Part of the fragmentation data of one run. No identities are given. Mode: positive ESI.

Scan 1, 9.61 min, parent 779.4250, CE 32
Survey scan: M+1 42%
347.1523 -> 2.4
373.1686 -> 7.8
391.1789 -> 17.2
409.1897 -> 100.0

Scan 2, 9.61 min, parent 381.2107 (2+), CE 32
79.0545 -> 4.4
81.0696 -> 5.2
109.1009 -> 6.1
121.1015 -> 9.9
145.1015 -> 4.4
263.2018 -> 5.6
273.1840 -> 4.8
281.1929 -> 4.9
299.1990 -> 18.0
317.2117 -> 16.9
335.2190 -> 5.7
373.1683 -> 17.7
391.1790 -> 100.0
392.1841 -> 19.8
408.1747 -> 4.3
409.0748 -> 4.3
409.1903 -> 54.1
410.1903 -> 8.2

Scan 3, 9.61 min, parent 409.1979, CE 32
207.0719 -> 2.4
223.0648 -> 11.3
225.0809 -> 5.8
233.0850 -> 2.9
241.0750 -> 4.4
243.0909 -> 3.2
249.0786 -> 5.0
267.0916 -> 4.7
303.1603 -> 8.1
311.1334 -> 2.0
321.1805 -> 6.4
329.1395 -> 10.6
345.1700 -> 3.1
347.1521 -> 13.1
355.1586 -> 15.3
373.1689 -> 43.5
391.1791 -> 100.0

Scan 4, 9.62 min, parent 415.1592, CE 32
173.0546 -> 3.9
299.1251 -> 12.7
361.1292 -> 4.1
375.2137 -> 4.4
379.1931 -> 13.3
397.2001 -> 100.0

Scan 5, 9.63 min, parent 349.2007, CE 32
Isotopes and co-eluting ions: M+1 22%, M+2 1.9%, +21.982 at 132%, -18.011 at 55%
131.0861 -> 16.7
145.1022 -> 18.1
159.1167 -> 15.8
169.1009 -> 16.8
173.0969 -> 17.3
187.1114 -> 19.6
199.1124 -> 13.5
253.1573 -> 17.4
259.1513 -> 18.2
261.1855 -> 14.2
271.1650 -> 24.5
277.1589 -> 38.6
295.1689 -> 45.8
299.2002 -> 23.6
313.1801 -> 100.0
317.2145 -> 20.3
331.1905 -> 70.8
349.1976 -> 55.2

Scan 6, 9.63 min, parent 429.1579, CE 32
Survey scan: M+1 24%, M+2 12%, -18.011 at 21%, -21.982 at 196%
172.9917 -> 9.0
175.0071 -> 9.1
176.9842 -> 16.2
191.0020 -> 14.2
253.1415 -> 11.3
293.8834 -> 7.4
339.1187 -> 14.9
341.1383 -> 11.5
361.1277 -> 9.8
379.1341 -> 16.4
397.1461 -> 43.3
409.1371 -> 32.1
411.1468 -> 100.0

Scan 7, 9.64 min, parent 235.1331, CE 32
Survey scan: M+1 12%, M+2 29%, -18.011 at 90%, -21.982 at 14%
81.0701 -> 38.0
84.9591 -> 40.4
91.0547 -> 37.6
121.0656 -> 41.3
129.0704 -> 35.9
133.0646 -> 38.0
137.0597 -> 39.1
163.0299 -> 39.4
171.1172 -> 64.4
179.0839 -> 38.2
189.0456 -> 66.1
189.1285 -> 79.6
193.1012 -> 97.3
199.1112 -> 44.2
207.0548 -> 40.5
207.1178 -> 70.6
217.1213 -> 100.0
220.1236 -> 52.2

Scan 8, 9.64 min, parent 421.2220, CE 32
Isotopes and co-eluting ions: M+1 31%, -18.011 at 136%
95.0858 -> 16.3
107.9455 -> 12.0
115.9153 -> 14.9
298.0714 -> 11.7
315.0690 -> 21.7
333.0767 -> 90.0
339.1945 -> 14.7
351.0903 -> 49.9
357.2023 -> 21.0
367.1936 -> 20.4
385.1147 -> 36.6
389.1727 -> 70.9
403.1283 -> 58.3
404.1367 -> 16.9
421.2255 -> 100.0

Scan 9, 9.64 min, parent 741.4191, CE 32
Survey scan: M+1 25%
86.0965 -> 69.6
104.0621 -> 28.0
110.0719 -> 47.9
176.0827 -> 27.4
316.8139 -> 28.3
371.1817 -> 100.0
393.2256 -> 59.3
503.4749 -> 30.4

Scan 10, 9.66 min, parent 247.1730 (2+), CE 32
55.0545 -> 54.4
83.0854 -> 84.4
114.1028 -> 89.8
158.9289 -> 38.9
174.1248 -> 37.7
183.9132 -> 44.8
184.9130 -> 69.8
186.9253 -> 36.7
188.1234 -> 100.0
197.1279 -> 61.9
200.9470 -> 38.2
218.9540 -> 49.6
219.0256 -> 48.0
229.1226 -> 39.4
232.9291 -> 88.0
233.0403 -> 62.6
247.1734 -> 73.1
290.2137 -> 54.0

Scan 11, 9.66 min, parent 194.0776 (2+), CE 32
69.9342 -> 9.5
70.9422 -> 8.4
72.9376 -> 6.2
84.9597 -> 25.4
87.9449 -> 14.0
88.9529 -> 8.3
103.9396 -> 55.4
105.9557 -> 7.9
115.9401 -> 12.6
121.9508 -> 12.5
129.9562 -> 12.9
134.9585 -> 27.7
135.0448 -> 17.5
147.9657 -> 100.0
149.0610 -> 6.8
161.9822 -> 16.3
162.0168 -> 11.3
165.9759 -> 35.3

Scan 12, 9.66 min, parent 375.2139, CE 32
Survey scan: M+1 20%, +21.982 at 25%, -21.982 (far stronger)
77.0040 -> 1.9
84.0450 -> 2.0
305.1747 -> 4.6
357.2151 -> 8.1
371.8790 -> 2.2
375.2176 -> 100.0

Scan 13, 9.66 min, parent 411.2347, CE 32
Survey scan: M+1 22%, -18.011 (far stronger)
73.0908 -> 2.2
171.0405 -> 3.7
172.0476 -> 2.9
297.1086 -> 4.7
350.3692 -> 2.8
375.1531 -> 24.1
393.1636 -> 100.0
394.1710 -> 3.1

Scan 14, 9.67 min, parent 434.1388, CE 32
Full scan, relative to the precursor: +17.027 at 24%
171.8795 -> 23.1
187.0038 -> 23.3
216.7590 -> 26.9
216.9898 -> 25.0
276.0493 -> 61.6
346.0848 -> 29.8
402.1168 -> 100.0
402.2419 -> 26.4

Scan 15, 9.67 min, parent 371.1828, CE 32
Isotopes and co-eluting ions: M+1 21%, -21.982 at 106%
301.1405 -> 1.7
371.1827 -> 100.0

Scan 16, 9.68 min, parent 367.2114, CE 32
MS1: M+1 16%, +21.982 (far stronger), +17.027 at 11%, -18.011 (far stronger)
93.0696 -> 14.3
131.0851 -> 15.1
133.1013 -> 13.8
135.0814 -> 24.3
149.0962 -> 16.2
157.1020 -> 14.5
161.0962 -> 15.5
197.0974 -> 21.9
247.1321 -> 16.0
261.1841 -> 30.8
267.1718 -> 25.0
285.1850 -> 44.5
287.1634 -> 15.3
295.1704 -> 38.7
303.1976 -> 19.2
313.1793 -> 100.0
331.1907 -> 58.4
349.1996 -> 21.7

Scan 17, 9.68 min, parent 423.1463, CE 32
185.0107 -> 6.2
203.0204 -> 3.5
225.0829 -> 3.0
265.0703 -> 3.1
267.0879 -> 3.3
277.0555 -> 3.0
317.1265 -> 3.3
331.1029 -> 3.5
335.0757 -> 3.1
335.1518 -> 8.1
343.0978 -> 3.0
351.0989 -> 2.9
353.1616 -> 6.4
361.1071 -> 11.5
369.1217 -> 12.1
387.1312 -> 38.3
391.1827 -> 9.0
405.1452 -> 100.0

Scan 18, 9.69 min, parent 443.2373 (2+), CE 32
84.0447 -> 24.2
86.0965 -> 100.0
88.0653 -> 8.7
88.6704 -> 8.7
101.0712 -> 19.4
117.3164 -> 8.1
132.1022 -> 23.8
135.0806 -> 17.2
197.1291 -> 18.4
355.1865 -> 15.4
375.1095 -> 11.2
393.1092 -> 39.8
407.1476 -> 10.3
411.1226 -> 66.2
425.1574 -> 36.0
597.2921 -> 12.5

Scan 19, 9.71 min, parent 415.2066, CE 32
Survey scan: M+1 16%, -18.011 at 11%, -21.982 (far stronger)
119.0512 -> 0.6
172.0477 -> 0.5
302.7803 -> 0.7
353.1688 -> 4.1
359.1675 -> 0.5
371.1792 -> 5.1
377.1755 -> 0.7
379.1830 -> 1.7
397.1979 -> 12.3
415.2073 -> 100.0

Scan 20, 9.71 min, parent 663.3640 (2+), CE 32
110.0717 -> 13.1
224.1001 -> 7.6
266.1159 -> 10.0
281.4489 -> 8.2
404.2432 -> 10.6
492.2438 -> 29.6
492.7471 -> 11.0
532.2703 -> 22.7
548.3204 -> 9.0
645.3421 -> 11.4
653.8538 -> 9.5
654.3605 -> 100.0
654.8628 -> 51.3
661.3199 -> 18.6
663.3561 -> 12.8
760.3779 -> 45.9
761.3762 -> 9.6
999.4949 -> 16.7

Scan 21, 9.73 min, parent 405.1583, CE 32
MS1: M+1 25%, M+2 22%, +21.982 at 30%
56.9649 -> 4.9
72.9370 -> 5.2
221.0461 -> 7.2
239.0538 -> 7.1
261.0683 -> 6.1
265.0728 -> 8.0
277.0532 -> 7.9
278.0542 -> 5.5
299.0927 -> 6.5
303.1559 -> 16.0
313.0885 -> 5.1
317.1085 -> 59.5
335.1165 -> 66.8
343.0945 -> 12.5
361.1084 -> 22.1
369.1209 -> 35.4
373.1986 -> 75.7
387.1370 -> 100.0

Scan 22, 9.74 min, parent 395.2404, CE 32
333.1921 -> 5.6
359.2127 -> 3.7
375.1715 -> 14.5
377.2238 -> 100.0

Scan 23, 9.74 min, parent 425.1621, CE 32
72.9373 -> 6.9
185.0132 -> 7.4
189.0059 -> 5.2
203.0203 -> 4.8
213.0369 -> 4.8
279.0751 -> 5.3
327.1036 -> 12.4
331.1758 -> 5.4
345.1147 -> 45.3
351.1057 -> 5.2
353.1190 -> 11.9
363.1251 -> 63.0
371.1307 -> 43.0
375.2027 -> 7.5
389.1390 -> 58.9
393.2187 -> 13.0
407.1477 -> 100.0
425.1638 -> 18.1

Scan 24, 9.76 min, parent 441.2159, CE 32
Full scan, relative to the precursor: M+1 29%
311.1322 -> 4.3
329.1426 -> 16.3
337.1484 -> 3.5
347.1530 -> 27.2
355.1584 -> 10.5
373.1686 -> 13.6
391.1789 -> 56.0
409.1898 -> 100.0
427.1999 -> 12.6

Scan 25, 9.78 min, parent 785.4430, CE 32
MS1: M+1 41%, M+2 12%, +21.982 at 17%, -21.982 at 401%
415.2067 -> 100.0

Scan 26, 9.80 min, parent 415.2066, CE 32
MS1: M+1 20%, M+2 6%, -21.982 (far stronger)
353.1721 -> 2.1
379.1789 -> 0.8
397.1982 -> 4.5
415.2070 -> 100.0

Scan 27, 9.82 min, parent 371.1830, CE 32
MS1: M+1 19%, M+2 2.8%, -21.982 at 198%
301.1423 -> 2.3
371.1830 -> 100.0

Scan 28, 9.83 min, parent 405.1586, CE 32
239.0498 -> 3.8
241.0624 -> 3.1
251.0464 -> 2.8
259.0590 -> 3.2
261.0732 -> 3.3
265.0680 -> 4.0
299.0768 -> 3.9
303.1557 -> 25.1
317.0913 -> 27.8
335.1037 -> 49.9
349.1132 -> 2.6
353.1069 -> 12.6
361.1057 -> 5.7
369.1280 -> 10.5
373.1981 -> 100.0
373.3595 -> 2.8
387.1391 -> 35.5
391.1785 -> 2.7

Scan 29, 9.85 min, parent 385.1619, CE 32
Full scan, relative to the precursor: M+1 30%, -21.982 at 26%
137.0554 -> 0.6
331.1506 -> 0.5
349.1577 -> 0.8
367.1510 -> 2.1
385.1579 -> 100.0

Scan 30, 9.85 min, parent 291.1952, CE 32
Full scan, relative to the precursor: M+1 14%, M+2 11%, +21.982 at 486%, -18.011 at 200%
81.0699 -> 14.4
93.0702 -> 14.0
95.0859 -> 11.0
105.0698 -> 12.4
119.0854 -> 12.4
131.0856 -> 18.0
133.1012 -> 11.9
145.1013 -> 21.3
157.1023 -> 11.0
159.1181 -> 12.1
161.0971 -> 10.7
171.1174 -> 11.5
175.1117 -> 66.6
218.8682 -> 13.9
245.1913 -> 15.9
255.1738 -> 25.6
273.1849 -> 100.0
291.1981 -> 72.2

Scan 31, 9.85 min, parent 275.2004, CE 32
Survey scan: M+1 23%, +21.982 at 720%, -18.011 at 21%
67.0543 -> 5.2
79.0544 -> 4.8
81.0699 -> 7.9
91.0544 -> 12.6
93.0698 -> 6.3
95.0857 -> 6.3
105.0699 -> 13.1
119.0856 -> 15.2
121.1015 -> 6.5
131.0856 -> 7.0
133.1014 -> 19.3
145.1015 -> 10.1
147.1168 -> 23.7
159.1180 -> 11.0
161.1335 -> 7.9
171.1173 -> 5.0
257.1999 -> 6.2
275.2029 -> 100.0

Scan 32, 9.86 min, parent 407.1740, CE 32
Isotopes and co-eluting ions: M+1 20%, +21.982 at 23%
72.9370 -> 4.3
199.0260 -> 4.3
223.0641 -> 5.3
241.0737 -> 5.5
265.0702 -> 6.6
267.0909 -> 6.6
269.0421 -> 4.4
313.1052 -> 4.2
319.1225 -> 28.0
331.1175 -> 5.5
333.1085 -> 4.1
337.1352 -> 48.4
345.1354 -> 13.8
353.1310 -> 5.0
363.1234 -> 16.5
371.1400 -> 34.5
375.2097 -> 12.4
389.1550 -> 100.0

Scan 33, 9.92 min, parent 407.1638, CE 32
55.9347 -> 6.7
72.9372 -> 7.1
201.0371 -> 4.5
233.0268 -> 15.2
277.0492 -> 6.3
279.0791 -> 5.8
303.0677 -> 7.0
315.1069 -> 4.7
319.1339 -> 23.7
327.1063 -> 7.6
337.1421 -> 16.4
345.1151 -> 36.2
353.1214 -> 6.6
361.1080 -> 9.0
363.1247 -> 29.2
371.1310 -> 60.0
375.2109 -> 7.2
389.1419 -> 100.0

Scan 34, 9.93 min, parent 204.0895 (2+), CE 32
84.0448 -> 34.4
105.0705 -> 29.0
106.0732 -> 32.4
120.0888 -> 34.8
126.0552 -> 100.0
130.0734 -> 30.2
136.5672 -> 23.1
138.0557 -> 27.5
144.0893 -> 37.1
146.1045 -> 31.9
158.1051 -> 35.3
159.5620 -> 23.9
160.1208 -> 25.1
175.9617 -> 23.0
176.1178 -> 50.1
186.0992 -> 41.9
186.1367 -> 74.6
272.1295 -> 27.1

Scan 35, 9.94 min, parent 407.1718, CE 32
55.9347 -> 5.3
72.9372 -> 6.5
233.0267 -> 4.5
259.0602 -> 5.1
265.0658 -> 4.6
277.0507 -> 8.0
279.0765 -> 4.9
303.0665 -> 9.0
319.1368 -> 20.8
327.1019 -> 7.7
333.1164 -> 4.5
337.1465 -> 11.6
345.1144 -> 36.7
353.1188 -> 6.2
361.1089 -> 9.2
363.1248 -> 29.6
371.1303 -> 66.9
389.1407 -> 100.0

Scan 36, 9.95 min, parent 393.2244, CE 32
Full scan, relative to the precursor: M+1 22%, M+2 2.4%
375.2156 -> 2.5
393.2248 -> 100.0

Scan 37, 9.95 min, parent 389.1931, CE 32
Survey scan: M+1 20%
55.9350 -> 1.1
72.9370 -> 0.6
301.1455 -> 0.8
309.0751 -> 0.7
333.1237 -> 0.6
341.1116 -> 0.6
345.1192 -> 1.3
353.1228 -> 0.6
361.1431 -> 0.7
371.1393 -> 3.6
371.1878 -> 3.2
389.1977 -> 100.0

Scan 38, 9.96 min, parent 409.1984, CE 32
170.9962 -> 3.6
223.0645 -> 12.3
225.0808 -> 6.8
241.0757 -> 6.6
243.0905 -> 3.5
249.0789 -> 11.2
265.0732 -> 2.9
267.0907 -> 16.8
285.1032 -> 6.2
303.1733 -> 9.9
321.1822 -> 6.7
329.1386 -> 8.5
337.1360 -> 3.1
345.1730 -> 2.8
347.1530 -> 12.0
355.1578 -> 13.5
373.1685 -> 43.5
391.1792 -> 100.0

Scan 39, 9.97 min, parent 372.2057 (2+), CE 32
81.0700 -> 4.7
93.0701 -> 4.3
95.0857 -> 3.9
119.0860 -> 3.2
121.1010 -> 10.3
131.0863 -> 3.7
145.1014 -> 3.4
147.1170 -> 3.0
263.1996 -> 3.9
273.1817 -> 3.8
281.1911 -> 3.3
299.2000 -> 15.7
317.2110 -> 12.4
321.1717 -> 3.2
374.1701 -> 3.7
391.1788 -> 100.0
392.1818 -> 15.2
409.1896 -> 15.1

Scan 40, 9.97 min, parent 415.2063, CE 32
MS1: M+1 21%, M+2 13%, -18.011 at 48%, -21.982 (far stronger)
299.1228 -> 4.4
357.2032 -> 2.6
375.2148 -> 3.2
379.1877 -> 16.4
397.1967 -> 100.0
415.2082 -> 72.5

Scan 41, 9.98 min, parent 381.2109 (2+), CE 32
79.0548 -> 5.2
81.0703 -> 5.1
93.0703 -> 6.2
95.0856 -> 5.8
121.1017 -> 12.2
177.0549 -> 13.5
263.2008 -> 5.9
281.1931 -> 9.3
299.1993 -> 21.8
317.2118 -> 17.7
318.2165 -> 5.1
363.1910 -> 8.7
373.1675 -> 23.1
379.1929 -> 9.4
391.1790 -> 100.0
392.1829 -> 20.2
409.1905 -> 40.2
410.1922 -> 4.9

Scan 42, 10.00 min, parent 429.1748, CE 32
170.9959 -> 19.8
174.9897 -> 15.1
185.0119 -> 17.7
189.0061 -> 32.6
203.0222 -> 9.2
239.0568 -> 11.2
267.0915 -> 10.8
331.1660 -> 10.6
339.1472 -> 55.5
349.1685 -> 13.6
357.1845 -> 9.4
367.1404 -> 63.4
375.1703 -> 13.0
393.1781 -> 45.9
397.1416 -> 19.8
409.1386 -> 14.3
411.1725 -> 100.0
429.1803 -> 26.3

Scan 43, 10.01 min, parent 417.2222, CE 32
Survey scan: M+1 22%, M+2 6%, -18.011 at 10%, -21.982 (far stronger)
355.1866 -> 2.1
373.1941 -> 0.5
399.2161 -> 1.9
417.2223 -> 100.0

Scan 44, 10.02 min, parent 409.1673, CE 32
215.0501 -> 5.8
227.0497 -> 4.7
261.0579 -> 6.3
267.0891 -> 7.1
279.0825 -> 4.8
281.0934 -> 5.4
307.1176 -> 5.1
327.1090 -> 5.8
329.1207 -> 16.2
347.1323 -> 44.1
347.2200 -> 10.2
353.1191 -> 10.7
355.1401 -> 20.7
365.1410 -> 22.4
371.1292 -> 4.8
373.1490 -> 76.9
391.1629 -> 100.0
395.2285 -> 7.9

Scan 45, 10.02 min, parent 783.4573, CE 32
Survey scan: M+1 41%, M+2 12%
313.1470 -> 3.3
331.1581 -> 19.0
339.1626 -> 2.9
349.1687 -> 44.1
357.1739 -> 15.6
367.1788 -> 2.8
375.1844 -> 19.6
393.1949 -> 79.8
409.1873 -> 2.1
410.1936 -> 2.7
411.2052 -> 100.0
429.2152 -> 17.1
765.4540 -> 3.4
783.4589 -> 13.2

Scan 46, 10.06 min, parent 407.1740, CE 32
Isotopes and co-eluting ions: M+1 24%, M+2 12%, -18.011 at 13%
223.0654 -> 3.8
241.0729 -> 3.7
243.0887 -> 2.5
249.0791 -> 2.6
265.0719 -> 2.9
267.0908 -> 6.1
301.1090 -> 4.8
305.1693 -> 3.3
319.1197 -> 25.4
337.1334 -> 46.4
345.1330 -> 13.7
351.1453 -> 3.0
355.1436 -> 4.7
363.1268 -> 3.7
371.1482 -> 15.7
375.2119 -> 12.1
389.1598 -> 54.2
407.1700 -> 100.0

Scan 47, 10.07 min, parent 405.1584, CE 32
221.0491 -> 2.3
261.0804 -> 2.3
303.1567 -> 24.1
317.0935 -> 10.3
335.1046 -> 20.7
353.1051 -> 5.6
361.1158 -> 2.1
369.1290 -> 4.4
373.1982 -> 100.0
387.1394 -> 18.3

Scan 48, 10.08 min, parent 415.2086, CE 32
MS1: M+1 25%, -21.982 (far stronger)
379.1899 -> 1.2
397.1966 -> 11.7
415.2089 -> 100.0

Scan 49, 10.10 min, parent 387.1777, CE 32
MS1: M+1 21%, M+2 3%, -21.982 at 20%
369.1654 -> 6.9
387.1776 -> 100.0

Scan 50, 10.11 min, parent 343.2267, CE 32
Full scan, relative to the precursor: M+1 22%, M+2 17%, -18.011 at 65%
81.0700 -> 12.5
93.0700 -> 9.5
95.0857 -> 10.5
99.0803 -> 11.4
129.0699 -> 10.2
131.0856 -> 17.4
143.0858 -> 13.3
145.1009 -> 11.8
157.1015 -> 13.2
159.1176 -> 9.0
169.1012 -> 13.0
171.1167 -> 18.7
183.1169 -> 13.7
185.1341 -> 9.1
285.1846 -> 13.1
307.2054 -> 20.3
325.2161 -> 54.9
343.2291 -> 100.0

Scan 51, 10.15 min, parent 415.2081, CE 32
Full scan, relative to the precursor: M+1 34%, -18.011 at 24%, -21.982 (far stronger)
98.0834 -> 0.9
277.3065 -> 1.1
321.9578 -> 0.9
353.1721 -> 1.4
379.1830 -> 2.6
397.1987 -> 15.6
415.2075 -> 100.0

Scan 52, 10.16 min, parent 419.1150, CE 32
302.8181 -> 10.9
317.1104 -> 11.5
369.1385 -> 40.3
383.0963 -> 14.3
383.2029 -> 7.6
387.1465 -> 96.6
401.1212 -> 19.3
401.2332 -> 100.0

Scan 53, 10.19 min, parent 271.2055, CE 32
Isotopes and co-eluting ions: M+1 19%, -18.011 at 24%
81.0698 -> 35.2
95.0855 -> 31.8
117.0698 -> 46.0
131.0857 -> 63.9
143.0856 -> 29.0
145.1013 -> 74.5
157.1017 -> 45.1
159.1169 -> 100.0
169.1012 -> 33.2
171.1162 -> 48.2
173.0965 -> 29.8
173.1324 -> 62.9
183.1169 -> 40.7
185.1316 -> 29.8
197.1326 -> 29.9
201.1274 -> 55.0
211.1483 -> 32.4
253.2040 -> 57.7

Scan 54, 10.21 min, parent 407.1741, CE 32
223.0614 -> 4.5
241.0712 -> 5.1
249.0768 -> 4.6
267.0893 -> 8.2
277.0532 -> 5.6
301.1091 -> 5.5
319.1233 -> 35.0
331.0978 -> 7.9
335.1062 -> 5.1
337.1337 -> 56.9
345.1340 -> 16.8
349.1062 -> 7.7
353.1286 -> 4.6
355.1387 -> 5.5
363.1297 -> 6.0
371.1378 -> 40.7
375.2152 -> 18.3
389.1533 -> 100.0

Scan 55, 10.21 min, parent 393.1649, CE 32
375.2165 -> 100.0

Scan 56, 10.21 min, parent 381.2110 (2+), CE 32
55.1471 -> 41.5
73.1178 -> 44.3
389.1627 -> 60.0
391.1825 -> 100.0
669.1164 -> 49.8

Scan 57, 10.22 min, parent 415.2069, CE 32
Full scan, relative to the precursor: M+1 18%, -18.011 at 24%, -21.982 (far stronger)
299.1238 -> 5.0
357.2063 -> 2.3
375.2165 -> 3.3
379.1874 -> 21.7
397.1968 -> 100.0
415.2077 -> 99.0

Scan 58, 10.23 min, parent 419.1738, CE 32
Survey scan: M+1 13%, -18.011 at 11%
115.0062 -> 2.0
185.0505 -> 3.1
255.0890 -> 3.0
259.0617 -> 2.4
277.0718 -> 2.6
283.0657 -> 2.4
299.0953 -> 7.2
317.1050 -> 9.1
329.1061 -> 5.5
347.1133 -> 3.1
349.1312 -> 3.1
369.1377 -> 54.7
373.1682 -> 2.9
387.1474 -> 100.0
399.1736 -> 2.8
401.1591 -> 9.2
405.1551 -> 9.8
419.1676 -> 15.3

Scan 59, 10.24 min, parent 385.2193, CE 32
67.0547 -> 0.7
145.0655 -> 0.9
159.0815 -> 0.8
202.9763 -> 1.0
204.9947 -> 2.4
220.9872 -> 1.1
261.0230 -> 0.7
281.0638 -> 0.6
283.1310 -> 7.5
300.7762 -> 0.7
315.0678 -> 1.5
353.1721 -> 26.5
353.3193 -> 0.8
371.1690 -> 2.3
385.2170 -> 100.0

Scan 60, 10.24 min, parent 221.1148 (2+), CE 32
79.0546 -> 17.0
84.9599 -> 21.0
93.0700 -> 35.1
95.0862 -> 16.3
105.0699 -> 17.9
107.0854 -> 37.5
119.0859 -> 32.4
121.1019 -> 22.1
123.0448 -> 24.7
157.1027 -> 17.3
161.0126 -> 23.9
161.1332 -> 32.8
163.0067 -> 32.6
175.0056 -> 28.5
175.1130 -> 23.1
203.1054 -> 16.8
203.1440 -> 17.0
221.1165 -> 100.0

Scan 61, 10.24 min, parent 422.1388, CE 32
70.8923 -> 30.8
74.0972 -> 67.2
82.0926 -> 31.1
105.1442 -> 27.7
115.0555 -> 30.8
196.0967 -> 35.8
278.7116 -> 30.9
322.1649 -> 83.3
334.0957 -> 66.5
352.1069 -> 71.8
361.1155 -> 37.1
372.1551 -> 54.5
376.2449 -> 33.0
386.1324 -> 42.8
390.1608 -> 67.7
404.1461 -> 100.0

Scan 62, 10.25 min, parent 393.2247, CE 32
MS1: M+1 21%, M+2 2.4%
375.2171 -> 3.0
393.2252 -> 100.0

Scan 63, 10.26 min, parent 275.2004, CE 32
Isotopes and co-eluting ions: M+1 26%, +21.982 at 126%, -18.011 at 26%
67.0543 -> 4.8
81.0701 -> 7.3
91.0542 -> 9.8
93.0697 -> 5.8
95.0852 -> 7.0
105.0699 -> 17.7
117.0690 -> 4.8
119.0854 -> 27.8
131.0862 -> 7.6
133.1014 -> 18.2
145.1011 -> 9.4
147.1167 -> 23.2
159.1167 -> 15.5
161.1322 -> 10.2
173.1323 -> 5.9
239.1790 -> 4.7
257.1886 -> 5.1
275.2038 -> 100.0

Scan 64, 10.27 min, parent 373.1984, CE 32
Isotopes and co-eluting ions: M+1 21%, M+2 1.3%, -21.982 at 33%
355.1868 -> 2.5
373.1985 -> 100.0

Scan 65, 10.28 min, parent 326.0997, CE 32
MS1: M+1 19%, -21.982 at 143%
171.7734 -> 6.4
217.1364 -> 6.8
326.0978 -> 100.0

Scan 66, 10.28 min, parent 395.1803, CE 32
64.0955 -> 1.2
77.9683 -> 1.4
116.9925 -> 2.4
117.0695 -> 1.1
172.0484 -> 1.9
185.1451 -> 1.2
279.1020 -> 3.0
303.1877 -> 2.4
355.1886 -> 2.4
357.1671 -> 2.3
375.1771 -> 16.0
377.1583 -> 15.5
393.1839 -> 9.2
395.1747 -> 100.0

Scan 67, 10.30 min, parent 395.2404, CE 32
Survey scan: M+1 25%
77.9692 -> 0.6
116.9926 -> 0.8
172.0474 -> 0.7
271.0950 -> 0.6
279.0957 -> 2.6
297.1128 -> 0.7
303.1916 -> 1.8
355.1890 -> 2.1
375.1735 -> 5.9
377.1608 -> 9.7
393.1850 -> 1.9
395.2395 -> 100.0

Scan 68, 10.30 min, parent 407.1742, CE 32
185.0114 -> 9.6
203.0209 -> 5.9
223.0646 -> 3.9
241.0755 -> 4.4
263.0568 -> 3.9
267.0928 -> 6.2
301.1095 -> 3.4
303.0867 -> 5.0
319.1225 -> 20.9
321.0973 -> 3.8
335.1127 -> 5.7
337.1333 -> 37.2
345.1345 -> 11.6
355.1432 -> 5.1
371.1479 -> 18.2
375.2144 -> 14.0
389.1569 -> 58.5
407.1700 -> 100.0

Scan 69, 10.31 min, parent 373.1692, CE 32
355.1889 -> 100.0

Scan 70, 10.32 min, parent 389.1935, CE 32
56.9649 -> 8.3
99.0802 -> 2.8
165.0228 -> 11.3
167.0384 -> 4.4
179.0380 -> 3.6
183.0345 -> 5.7
185.0499 -> 3.5
247.0650 -> 20.2
265.0743 -> 25.3
273.0797 -> 64.6
273.1472 -> 2.6
291.0903 -> 100.0
305.1014 -> 3.6
309.0988 -> 3.8
345.1372 -> 2.7
353.1415 -> 5.8
371.1534 -> 76.0
375.1799 -> 2.6

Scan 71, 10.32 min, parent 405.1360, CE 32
72.9375 -> 6.1
180.9943 -> 3.8
263.0363 -> 10.7
275.1147 -> 5.0
281.0473 -> 9.3
289.0518 -> 29.3
303.1567 -> 25.0
307.0625 -> 21.3
317.0895 -> 7.5
335.1021 -> 15.3
353.1075 -> 4.6
355.1797 -> 4.5
361.1116 -> 3.2
369.1216 -> 5.4
373.1982 -> 100.0
373.3088 -> 3.3
387.1282 -> 34.1
387.2187 -> 18.8

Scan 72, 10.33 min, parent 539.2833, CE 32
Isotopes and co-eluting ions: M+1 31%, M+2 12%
139.1136 -> 3.8
375.2090 -> 11.4
377.2341 -> 8.5
393.2305 -> 18.4
452.0560 -> 3.6
539.2830 -> 100.0

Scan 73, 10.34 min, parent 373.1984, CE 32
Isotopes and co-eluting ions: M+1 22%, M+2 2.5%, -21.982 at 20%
355.1895 -> 2.0
373.1984 -> 100.0

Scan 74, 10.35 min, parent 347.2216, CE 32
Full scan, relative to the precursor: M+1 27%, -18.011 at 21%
81.0699 -> 30.5
93.0704 -> 25.7
95.0854 -> 25.4
131.0856 -> 30.7
143.0860 -> 25.3
145.1016 -> 27.5
155.0855 -> 21.1
169.1014 -> 27.0
171.1170 -> 25.8
173.0964 -> 21.2
185.0964 -> 24.5
195.1168 -> 21.9
213.1271 -> 30.2
231.1375 -> 24.8
279.1743 -> 42.5
297.1846 -> 100.0
315.1950 -> 90.1
329.2120 -> 66.6

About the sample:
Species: Homo sapiens
Mass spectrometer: Thermo Q Exactive HF-X Orbitrap
Preparation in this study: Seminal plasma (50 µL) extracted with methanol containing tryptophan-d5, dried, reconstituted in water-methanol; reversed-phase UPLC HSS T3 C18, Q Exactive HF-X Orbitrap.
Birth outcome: Not-live birth
Material: seminal plasma
Clinical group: normal semen quality
Sample: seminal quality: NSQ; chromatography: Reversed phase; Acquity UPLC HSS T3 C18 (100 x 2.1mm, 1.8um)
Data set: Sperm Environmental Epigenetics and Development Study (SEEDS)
